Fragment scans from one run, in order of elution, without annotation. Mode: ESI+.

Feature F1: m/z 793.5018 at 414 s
ms2 <- data.frame(mz = c(793.495, 133.090, 247.213, 790.997, 790.484, 291.240, 177.117, 791.502, 144.081, 166.096, 89.063, 407.217, 451.240, 495.271),
  intensity = c(999, 90, 71, 70, 70, 57, 51, 50, 44, 42, 31, 30, 28, 23))

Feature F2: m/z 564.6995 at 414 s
ms2 <- data.frame(mz = c(561.413, 133.090, 562.414, 121.067, 247.211, 561.501, 89.063, 177.118, 407.217, 562.508, 451.242, 495.264, 291.237, 144.080),
  intensity = c(999, 716, 581, 414, 390, 334, 314, 308, 305, 302, 272, 256, 241, 205))

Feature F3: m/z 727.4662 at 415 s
ms2 <- data.frame(mz = c(727.459, 133.091, 724.449, 724.951, 247.214, 291.241, 177.118, 89.064, 725.459, 144.083, 451.245, 121.069, 407.218, 166.096),
  intensity = c(999, 98, 92, 75, 62, 49, 49, 46, 36, 34, 27, 26, 25, 22))

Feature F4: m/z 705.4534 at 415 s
ms2 <- data.frame(mz = c(365.148, 705.445, 366.152, 133.090, 702.435, 163.081, 702.939),
  intensity = c(999, 341, 189, 30, 28, 26, 23))

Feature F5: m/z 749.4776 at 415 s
ms2 <- data.frame(mz = c(749.472, 133.090, 746.969, 746.463, 247.213, 177.118, 291.242, 166.096, 89.064, 144.082, 747.480, 121.069, 451.244, 407.216),
  intensity = c(999, 94, 65, 62, 59, 52, 52, 37, 35, 33, 32, 28, 25, 24))

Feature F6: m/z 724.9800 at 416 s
ms2 <- data.frame(mz = c(133.090, 247.214, 291.241, 177.118, 89.064, 144.081, 451.245, 166.096, 365.147, 121.069, 407.217, 165.096, 495.273, 188.110),
  intensity = c(999, 577, 476, 427, 343, 276, 272, 250, 244, 225, 203, 192, 171, 149))

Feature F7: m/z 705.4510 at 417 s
ms2 <- data.frame(mz = c(705.447, 365.149, 366.153, 133.091, 702.438, 702.940, 247.215, 177.120, 144.083, 291.242, 89.064, 703.443, 451.247, 166.097),
  intensity = c(999, 408, 83, 78, 60, 51, 48, 34, 32, 32, 26, 25, 24, 23))

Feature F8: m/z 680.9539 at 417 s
ms2 <- data.frame(mz = c(365.149, 337.116, 133.091, 366.153, 247.215, 177.118, 291.243, 89.064, 144.082, 166.097, 407.219, 451.249, 165.097, 121.069),
  intensity = c(999, 420, 337, 254, 232, 194, 192, 156, 140, 122, 114, 98, 80, 78))

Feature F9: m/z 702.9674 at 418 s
ms2 <- data.frame(mz = c(365.149, 133.091, 247.214, 291.243, 177.120, 144.083, 89.064, 166.096, 121.070, 451.246, 407.215, 147.086, 495.274, 165.096),
  intensity = c(999, 806, 539, 471, 411, 339, 319, 233, 227, 213, 194, 167, 158, 147))

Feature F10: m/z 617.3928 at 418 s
ms2 <- data.frame(mz = c(617.390, 614.382, 540.022, 614.883, 133.091, 247.214, 615.381, 89.064, 478.003, 177.118, 121.068, 558.036, 291.243, 451.246),
  intensity = c(999, 86, 69, 57, 56, 44, 33, 30, 27, 26, 26, 23, 20, 18))

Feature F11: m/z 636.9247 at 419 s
ms2 <- data.frame(mz = c(133.091, 247.213, 177.119, 291.242, 144.082, 166.096, 89.064, 407.217, 121.069, 337.115, 451.247, 147.085, 165.096, 495.274),
  intensity = c(999, 746, 589, 550, 422, 375, 372, 362, 353, 327, 306, 286, 263, 221))

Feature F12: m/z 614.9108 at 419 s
ms2 <- data.frame(mz = c(133.091, 247.215, 177.119, 121.069, 291.242, 144.082, 89.064, 451.247, 319.235, 407.218, 165.097, 166.097, 147.086, 495.276),
  intensity = c(999, 867, 640, 501, 483, 460, 446, 385, 369, 336, 284, 280, 277, 238))

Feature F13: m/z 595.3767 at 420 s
ms2 <- data.frame(mz = c(595.375, 592.367, 592.870, 133.091, 247.213, 593.368, 89.063, 121.068, 177.118, 291.243, 451.243, 144.081, 165.095, 407.217),
  intensity = c(999, 98, 59, 56, 48, 39, 30, 29, 27, 21, 17, 16, 16, 16))

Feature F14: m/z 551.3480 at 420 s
ms2 <- data.frame(mz = c(551.347, 548.339, 549.336, 548.840, 133.091, 247.213, 121.069, 549.669, 177.118, 89.063, 144.081, 407.217, 451.242, 147.085),
  intensity = c(999, 87, 78, 64, 58, 43, 36, 35, 32, 29, 24, 24, 22, 18))

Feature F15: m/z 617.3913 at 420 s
ms2 <- data.frame(mz = c(617.389, 540.023, 614.381, 614.880, 133.091, 319.234, 558.034, 247.215, 478.005, 615.381, 89.064, 393.982, 291.242, 476.009),
  intensity = c(999, 120, 72, 68, 55, 54, 41, 41, 41, 32, 30, 27, 26, 25))

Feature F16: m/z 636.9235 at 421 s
ms2 <- data.frame(mz = c(133.090, 337.115, 247.214, 177.118, 291.242, 121.069, 144.082, 89.063, 451.246, 338.116, 166.096, 407.216, 124.085, 147.086),
  intensity = c(999, 771, 701, 476, 467, 464, 405, 362, 326, 292, 277, 275, 240, 218))

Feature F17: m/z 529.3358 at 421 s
ms2 <- data.frame(mz = c(529.334, 526.325, 526.824, 133.091, 121.069, 247.214, 527.331, 451.246, 407.218, 89.063, 149.102, 495.277, 124.086, 144.081),
  intensity = c(999, 118, 72, 70, 57, 54, 48, 36, 30, 27, 25, 21, 20, 19))

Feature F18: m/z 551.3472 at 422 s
ms2 <- data.frame(mz = c(551.347, 548.338, 549.339, 548.839, 133.089, 247.216, 121.068, 89.063, 177.118, 407.215, 451.246, 147.087, 495.272, 291.242),
  intensity = c(999, 97, 76, 72, 58, 44, 43, 39, 24, 20, 20, 19, 18, 15))

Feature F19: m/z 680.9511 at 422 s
ms2 <- data.frame(mz = c(365.147, 337.115, 366.150, 133.091, 247.213, 177.118, 291.241, 144.082, 166.096, 451.246, 121.069, 407.215, 89.064, 338.120),
  intensity = c(999, 435, 190, 187, 167, 151, 126, 91, 82, 75, 74, 73, 67, 55))

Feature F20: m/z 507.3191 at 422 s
ms2 <- data.frame(mz = c(507.320, 505.308, 504.311, 504.810, 133.091, 121.069, 177.121, 247.214, 89.063, 407.218, 451.243, 495.274, 291.237, 165.095),
  intensity = c(999, 200, 153, 124, 84, 64, 53, 46, 46, 37, 34, 32, 29, 23))

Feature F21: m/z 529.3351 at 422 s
ms2 <- data.frame(mz = c(529.334, 526.326, 121.070, 133.090, 247.213, 526.827, 89.064, 527.328, 233.085, 165.097, 526.986, 166.096, 407.213, 451.243),
  intensity = c(999, 90, 66, 64, 60, 57, 54, 52, 44, 21, 21, 21, 20, 19))

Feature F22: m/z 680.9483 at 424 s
ms2 <- data.frame(mz = c(365.147, 337.113, 366.150, 133.090, 338.119, 247.213, 291.240, 177.117, 144.080, 89.063, 121.069, 677.467, 166.095, 678.458),
  intensity = c(999, 504, 213, 137, 105, 95, 80, 63, 52, 50, 40, 40, 38, 37))

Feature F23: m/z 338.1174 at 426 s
ms2 <- data.frame(mz = c(338.116, 285.072, 105.035),
  intensity = c(999, 374, 303))

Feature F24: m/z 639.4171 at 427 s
ms2 <- data.frame(mz = c(639.417, 636.390, 637.401, 133.090, 144.081, 89.063, 177.117, 636.896, 636.433, 365.142, 451.241, 407.212, 495.267, 147.084),
  intensity = c(999, 40, 40, 39, 35, 32, 28, 26, 19, 18, 17, 15, 14, 14))

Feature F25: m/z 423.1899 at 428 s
ms2 <- data.frame(mz = c(423.190, 301.150, 420.292, 421.300, 302.153, 353.213, 371.224, 105.038, 180.991, 372.223, 294.152, 109.103, 375.263, 421.243),
  intensity = c(999, 346, 235, 92, 68, 63, 54, 24, 20, 19, 17, 16, 15, 15))

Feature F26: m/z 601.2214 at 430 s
ms2 <- data.frame(mz = c(601.221, 381.106, 233.085, 382.108, 479.180, 365.148, 599.373, 261.115, 234.090, 133.090, 480.183, 149.068, 144.080, 177.114),
  intensity = c(999, 276, 237, 54, 52, 40, 28, 25, 22, 22, 16, 12, 11, 11))

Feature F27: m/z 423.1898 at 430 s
ms2 <- data.frame(mz = c(423.189, 301.149, 420.293, 353.213, 371.219, 421.297, 372.228, 302.152, 180.990),
  intensity = c(999, 314, 261, 107, 98, 96, 47, 46, 29))

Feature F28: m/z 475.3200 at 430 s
ms2 <- data.frame(mz = c(475.321, 473.357, 472.309, 472.815, 133.092, 177.113, 353.211, 277.110, 333.198, 233.084, 455.362, 405.168),
  intensity = c(999, 881, 218, 111, 78, 39, 32, 30, 29, 28, 28, 27))

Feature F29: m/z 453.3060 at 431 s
ms2 <- data.frame(mz = c(453.305, 450.298, 450.802, 451.299, 89.064, 251.089, 428.283, 133.090, 451.802, 371.229, 233.078, 241.221),
  intensity = c(999, 343, 332, 163, 110, 74, 61, 59, 52, 49, 46, 44))

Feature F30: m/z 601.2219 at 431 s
ms2 <- data.frame(mz = c(601.221, 381.105, 233.085, 479.182, 480.185, 382.107, 365.146, 599.367, 234.087, 133.090, 261.116, 177.118, 149.064, 421.138),
  intensity = c(999, 185, 152, 133, 39, 37, 26, 21, 20, 14, 13, 12, 12, 11))

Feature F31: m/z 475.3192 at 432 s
ms2 <- data.frame(mz = c(475.317, 473.358, 472.311, 472.809, 133.089, 89.064, 473.270, 85.105, 144.083, 371.220, 419.240, 333.218, 377.220),
  intensity = c(999, 755, 226, 135, 65, 52, 47, 30, 27, 27, 21, 19, 19))

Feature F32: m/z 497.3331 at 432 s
ms2 <- data.frame(mz = c(497.333, 494.321, 494.825, 495.327, 133.089, 495.300, 89.063, 121.067, 495.823, 177.116, 144.079, 251.086, 277.108, 289.171),
  intensity = c(999, 112, 70, 61, 59, 54, 45, 29, 27, 24, 22, 19, 17, 16))

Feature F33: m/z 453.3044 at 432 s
ms2 <- data.frame(mz = c(453.305, 450.298, 450.799, 451.276, 133.087, 428.281, 89.062, 149.065, 144.076, 177.119, 147.127, 233.075, 207.059, 251.057),
  intensity = c(999, 254, 138, 68, 67, 51, 35, 33, 31, 30, 29, 28, 27, 26))

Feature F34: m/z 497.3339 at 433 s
ms2 <- data.frame(mz = c(497.332, 494.322, 494.829, 133.089, 495.297, 495.333, 144.080, 233.072, 89.062, 188.107, 251.086, 177.115, 331.186),
  intensity = c(999, 128, 91, 55, 45, 38, 30, 25, 21, 20, 19, 18, 15))

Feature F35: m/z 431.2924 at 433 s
ms2 <- data.frame(mz = c(429.330, 431.291, 428.285, 428.788, 251.087, 207.057, 429.230, 149.062, 89.064, 406.272, 105.036, 189.047, 133.092),
  intensity = c(999, 304, 205, 195, 54, 47, 36, 34, 29, 27, 27, 24, 23))

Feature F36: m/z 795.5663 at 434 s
ms2 <- data.frame(mz = c(795.565, 793.544, 133.091, 793.991, 792.618),
  intensity = c(999, 16, 8, 7, 5))

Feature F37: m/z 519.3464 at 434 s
ms2 <- data.frame(mz = c(519.347, 517.385, 516.335, 516.844, 133.089, 177.120, 89.063, 516.393, 247.209, 517.839),
  intensity = c(999, 446, 96, 53, 44, 32, 21, 15, 14, 14))

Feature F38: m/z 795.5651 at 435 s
ms2 <- data.frame(mz = c(795.566, 793.553, 792.478, 133.089),
  intensity = c(999, 10, 7, 6))

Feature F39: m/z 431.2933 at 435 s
ms2 <- data.frame(mz = c(429.330, 431.291, 428.285, 428.786, 277.106, 207.062),
  intensity = c(999, 477, 223, 164, 54, 37))

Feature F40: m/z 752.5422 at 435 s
ms2 <- data.frame(mz = c(752.541, 749.515, 749.458, 750.530),
  intensity = c(999, 28, 18, 16))

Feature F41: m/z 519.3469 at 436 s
ms2 <- data.frame(mz = c(519.346, 517.384, 516.340, 516.843, 311.266, 133.090, 89.062, 144.080, 227.135, 85.105, 333.208),
  intensity = c(999, 225, 86, 82, 38, 34, 34, 25, 18, 17, 14))

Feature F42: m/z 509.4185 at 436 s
ms2 <- data.frame(mz = c(507.343, 89.064, 133.091, 177.114, 463.276, 375.201, 327.209, 85.105),
  intensity = c(999, 225, 221, 100, 31, 29, 27, 27))

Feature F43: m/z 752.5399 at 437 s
ms2 <- data.frame(mz = c(752.542, 749.523),
  intensity = c(999, 18))

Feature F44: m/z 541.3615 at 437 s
ms2 <- data.frame(mz = c(541.361, 538.349, 538.857, 177.117, 133.089, 89.062, 539.363, 85.104, 503.339, 277.106, 539.848, 539.259, 333.199, 251.088),
  intensity = c(999, 92, 56, 36, 27, 25, 24, 20, 16, 16, 16, 15, 15, 13))

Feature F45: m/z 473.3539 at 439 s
ms2 <- data.frame(mz = c(473.358, 133.091, 89.064, 177.116, 471.360, 289.172, 450.298, 251.086, 375.213, 333.196, 73.034, 427.337, 471.320, 80.059),
  intensity = c(999, 33, 9, 8, 8, 7, 6, 6, 6, 6, 6, 5, 5, 5))

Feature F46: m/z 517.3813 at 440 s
ms2 <- data.frame(mz = c(517.384, 515.375, 514.324, 515.313, 177.121, 121.067, 333.199, 494.828, 262.128, 449.178, 133.089, 227.108),
  intensity = c(999, 30, 15, 15, 13, 11, 11, 9, 9, 8, 8, 8))

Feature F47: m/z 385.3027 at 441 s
ms2 <- data.frame(mz = c(385.303, 277.099, 362.242, 207.058, 321.130, 161.070, 251.081, 233.074, 205.097),
  intensity = c(999, 33, 31, 20, 16, 15, 13, 12, 9))

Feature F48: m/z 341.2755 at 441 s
ms2 <- data.frame(mz = c(341.276, 105.037, 163.080, 207.058, 277.104, 251.086, 225.074, 233.076, 318.208, 164.081, 161.067, 106.041, 249.124),
  intensity = c(999, 547, 481, 144, 102, 79, 51, 47, 44, 42, 39, 39, 36))

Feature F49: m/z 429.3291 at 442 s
ms2 <- data.frame(mz = c(429.330, 406.267, 427.315, 406.768, 89.063, 251.087, 233.075, 277.102, 177.113, 215.026, 240.121, 213.165),
  intensity = c(999, 27, 22, 20, 19, 16, 15, 13, 13, 10, 9, 9))

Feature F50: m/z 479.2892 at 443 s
ms2 <- data.frame(mz = c(219.011, 137.004, 191.015, 237.022, 200.999, 293.087, 477.331, 133.089, 220.015, 275.076, 349.152, 476.323, 193.065, 147.024),
  intensity = c(999, 370, 161, 123, 97, 87, 83, 75, 72, 64, 58, 55, 50, 35))

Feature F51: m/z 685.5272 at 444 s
ms2 <- data.frame(mz = c(133.089, 177.116, 89.063, 183.214, 682.444, 325.207, 683.435, 127.151, 85.101, 117.096, 619.459, 113.137, 355.289, 685.533),
  intensity = c(999, 518, 490, 193, 136, 122, 116, 109, 90, 84, 83, 78, 76, 76))

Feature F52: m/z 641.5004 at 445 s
ms2 <- data.frame(mz = c(325.208, 337.113, 326.210, 338.117, 133.089, 89.063, 177.117, 327.209, 339.117, 269.144),
  intensity = c(999, 745, 209, 155, 91, 50, 36, 27, 21, 20))

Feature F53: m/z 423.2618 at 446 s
ms2 <- data.frame(mz = c(180.994, 152.999, 162.983, 199.005, 134.988, 237.058, 181.998, 154.002),
  intensity = c(999, 443, 341, 166, 111, 45, 41, 20))

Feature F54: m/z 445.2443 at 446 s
ms2 <- data.frame(mz = c(443.346, 445.245, 389.181, 315.105, 179.073, 259.041, 333.115, 390.183, 343.173, 371.170, 287.109),
  intensity = c(999, 347, 149, 102, 89, 85, 66, 30, 28, 25, 20))

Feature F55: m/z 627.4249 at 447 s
ms2 <- data.frame(mz = c(325.208, 326.211, 624.049, 625.053, 318.210),
  intensity = c(999, 151, 127, 22, 21))

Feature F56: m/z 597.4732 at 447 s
ms2 <- data.frame(mz = c(133.089, 177.116, 89.062, 384.255, 183.215, 384.763, 302.076, 595.273, 330.108, 127.150, 415.258, 414.203, 594.405, 85.105),
  intensity = c(999, 613, 511, 326, 175, 175, 168, 148, 97, 92, 88, 82, 80, 71))

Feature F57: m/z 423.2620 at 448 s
ms2 <- data.frame(mz = c(180.994, 152.999, 162.983, 199.005, 134.988, 181.998, 237.059),
  intensity = c(999, 507, 366, 162, 120, 44, 39))

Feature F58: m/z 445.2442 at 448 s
ms2 <- data.frame(mz = c(443.346, 445.244, 389.180, 315.105, 179.073, 259.041, 333.116, 343.173),
  intensity = c(999, 232, 105, 74, 67, 63, 47, 20))

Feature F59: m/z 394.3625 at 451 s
ms2 <- data.frame(mz = c(133.090, 195.128, 89.062, 391.766, 253.197),
  intensity = c(999, 729, 390, 234, 223))

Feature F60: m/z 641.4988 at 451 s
ms2 <- data.frame(mz = c(325.207, 337.114, 133.089, 338.117, 326.208, 89.062, 177.115, 327.210, 339.118, 134.092),
  intensity = c(999, 680, 193, 162, 146, 90, 65, 28, 21, 20))

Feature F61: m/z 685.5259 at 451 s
ms2 <- data.frame(mz = c(445.244, 133.090, 177.115, 89.063, 355.290, 682.455, 446.245, 183.219, 683.405, 85.105, 619.458, 221.145, 389.178, 503.316),
  intensity = c(999, 823, 359, 303, 285, 241, 197, 107, 104, 88, 83, 81, 79, 78))

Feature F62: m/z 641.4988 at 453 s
ms2 <- data.frame(mz = c(325.207, 337.112, 133.089, 326.209, 338.117, 177.117, 89.063, 327.213, 638.428, 183.214),
  intensity = c(999, 688, 165, 156, 153, 87, 69, 26, 25, 24))

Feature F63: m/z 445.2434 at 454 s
ms2 <- data.frame(mz = c(443.345, 445.244, 389.179, 315.105, 179.072, 259.041, 333.116),
  intensity = c(999, 150, 75, 53, 45, 40, 33))

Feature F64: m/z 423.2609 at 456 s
ms2 <- data.frame(mz = c(180.994, 152.998, 162.983, 199.005, 134.987, 181.997, 133.090, 89.062, 237.059, 154.003),
  intensity = c(999, 548, 364, 142, 104, 57, 48, 45, 31, 21))

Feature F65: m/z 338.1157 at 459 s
ms2 <- data.frame(mz = c(338.115, 181.044, 105.038, 249.122),
  intensity = c(999, 264, 258, 226))

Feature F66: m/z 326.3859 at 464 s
ms2 <- data.frame(mz = c(326.385, 186.226, 187.230, 184.210, 95.088, 107.084),
  intensity = c(999, 235, 31, 20, 15, 9))

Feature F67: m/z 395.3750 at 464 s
ms2 <- data.frame(mz = c(145.104, 159.121, 395.375, 147.121, 133.102, 131.088, 161.135, 173.137, 157.104, 107.088, 195.125, 146.105, 199.155, 95.088),
  intensity = c(999, 900, 794, 525, 312, 287, 248, 190, 185, 177, 176, 167, 165, 151))

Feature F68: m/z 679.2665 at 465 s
ms2 <- data.frame(mz = c(677.495, 365.144, 337.112, 366.146, 338.116, 367.145),
  intensity = c(999, 704, 420, 172, 82, 25))

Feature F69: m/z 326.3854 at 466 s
ms2 <- data.frame(mz = c(326.386, 186.225, 187.230),
  intensity = c(999, 207, 25))

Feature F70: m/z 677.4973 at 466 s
ms2 <- data.frame(mz = c(677.495, 365.144, 337.111, 366.147, 338.117, 675.458, 367.153, 361.283),
  intensity = c(999, 880, 478, 168, 68, 26, 23, 21))

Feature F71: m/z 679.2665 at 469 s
ms2 <- data.frame(mz = c(365.143, 337.111, 677.495, 366.145, 338.115, 367.150),
  intensity = c(999, 521, 435, 211, 124, 46))

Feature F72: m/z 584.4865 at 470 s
ms2 <- data.frame(mz = c(484.383, 133.091, 483.377, 581.367, 153.094, 337.109, 558.018, 268.166, 313.280, 567.456, 267.164, 239.238, 177.111, 125.100),
  intensity = c(999, 994, 583, 391, 331, 282, 282, 279, 255, 249, 241, 235, 216, 214))

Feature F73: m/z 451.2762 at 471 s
ms2 <- data.frame(mz = c(451.275, 395.212, 149.063, 133.087),
  intensity = c(999, 102, 47, 42))

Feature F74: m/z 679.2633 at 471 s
ms2 <- data.frame(mz = c(365.143, 677.493, 337.111, 366.145, 338.115, 367.151),
  intensity = c(999, 570, 481, 244, 85, 26))

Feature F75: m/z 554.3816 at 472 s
ms2 <- data.frame(mz = c(554.383, 551.371, 455.388, 147.120, 337.115),
  intensity = c(999, 55, 54, 41, 34))

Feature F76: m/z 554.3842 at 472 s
ms2 <- data.frame(mz = c(554.381, 551.380, 552.375, 551.880, 123.086),
  intensity = c(999, 75, 51, 48, 39))

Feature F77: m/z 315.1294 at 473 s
ms2 <- data.frame(mz = c(149.063, 105.036, 150.066, 106.039),
  intensity = c(999, 384, 130, 58))

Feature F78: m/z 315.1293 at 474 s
ms2 <- data.frame(mz = c(149.063, 105.037, 150.066, 95.053),
  intensity = c(999, 330, 116, 24))

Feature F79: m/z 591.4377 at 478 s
ms2 <- data.frame(mz = c(411.370, 589.440, 412.375, 413.378, 429.380, 591.444),
  intensity = c(999, 339, 290, 43, 26, 21))

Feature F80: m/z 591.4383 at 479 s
ms2 <- data.frame(mz = c(411.370, 589.442, 412.375, 413.377, 429.382, 591.441, 337.112, 393.353),
  intensity = c(999, 410, 280, 48, 45, 38, 27, 23))

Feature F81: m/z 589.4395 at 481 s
ms2 <- data.frame(mz = c(589.441, 411.371, 412.375, 587.412, 429.383, 413.378, 587.332, 289.256, 409.353, 411.298),
  intensity = c(999, 292, 70, 13, 10, 8, 8, 7, 7, 7))

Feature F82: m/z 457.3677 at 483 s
ms2 <- data.frame(mz = c(455.361, 421.357, 455.321, 439.367, 422.360, 135.122, 149.060, 145.106, 437.353, 403.344, 147.118),
  intensity = c(999, 497, 330, 227, 206, 196, 195, 156, 121, 108, 104))

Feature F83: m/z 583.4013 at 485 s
ms2 <- data.frame(mz = c(583.402, 267.164, 483.378, 581.306, 558.021, 337.110, 153.100, 133.088, 227.131, 581.378, 89.062),
  intensity = c(999, 88, 64, 58, 49, 49, 38, 37, 37, 37, 30))

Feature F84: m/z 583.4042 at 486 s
ms2 <- data.frame(mz = c(583.402, 483.376, 558.026, 337.107, 580.401, 581.298, 580.890, 267.169, 189.114, 484.386, 227.133),
  intensity = c(999, 61, 58, 32, 32, 29, 26, 25, 24, 23, 22))

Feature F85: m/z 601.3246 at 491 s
ms2 <- data.frame(mz = c(601.322, 315.102, 527.248, 545.258, 259.039, 179.070, 471.185, 499.250, 546.265, 528.252, 316.104, 501.270, 500.256, 443.189),
  intensity = c(999, 339, 157, 152, 113, 107, 96, 95, 56, 46, 44, 39, 33, 29))

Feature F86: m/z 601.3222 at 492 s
ms2 <- data.frame(mz = c(601.322, 315.102, 527.249, 259.039, 545.259, 179.071, 499.252, 471.184, 316.106, 501.267, 528.251, 546.262, 443.188, 177.032),
  intensity = c(999, 395, 176, 162, 156, 126, 118, 97, 52, 48, 47, 46, 33, 28))

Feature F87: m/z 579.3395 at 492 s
ms2 <- data.frame(mz = c(263.000, 180.993, 235.004, 244.988, 319.064, 264.003, 199.004, 237.056, 162.982, 216.994, 449.204, 152.998, 219.010, 375.126),
  intensity = c(999, 491, 381, 172, 159, 95, 87, 87, 87, 85, 79, 75, 75, 56))

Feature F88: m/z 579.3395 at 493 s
ms2 <- data.frame(mz = c(262.999, 180.993, 235.004, 244.989, 319.064, 152.998, 237.056, 219.009, 216.993, 199.003, 162.981, 449.202, 264.003, 393.136),
  intensity = c(999, 443, 383, 186, 147, 99, 96, 93, 89, 87, 79, 72, 71, 61))

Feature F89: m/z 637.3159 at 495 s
ms2 <- data.frame(mz = c(581.253, 637.314, 393.093, 525.192, 582.259, 337.030, 526.193, 147.118, 337.111, 469.127, 338.034, 583.261, 394.094, 325.204),
  intensity = c(999, 450, 352, 336, 334, 254, 83, 69, 59, 55, 54, 53, 50, 39))

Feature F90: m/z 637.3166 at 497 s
ms2 <- data.frame(mz = c(581.253, 637.318, 393.094, 582.258, 337.029, 525.189, 337.111, 325.202, 147.119, 526.191, 583.256, 394.099, 239.049, 469.128),
  intensity = c(999, 405, 396, 346, 315, 304, 118, 86, 84, 80, 57, 55, 50, 50))

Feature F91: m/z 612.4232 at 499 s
ms2 <- data.frame(mz = c(612.422, 609.420, 269.139, 180.992, 315.104, 609.344),
  intensity = c(999, 42, 36, 31, 30, 27))

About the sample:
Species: Homo sapiens
Acquired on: maXis
Preparation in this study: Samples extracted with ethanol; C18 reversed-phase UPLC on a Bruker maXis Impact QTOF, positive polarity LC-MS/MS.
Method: C18 RP-UPLC maXis Impact positive mode
Clinical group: healthy late preterm infant
Material: skin swab
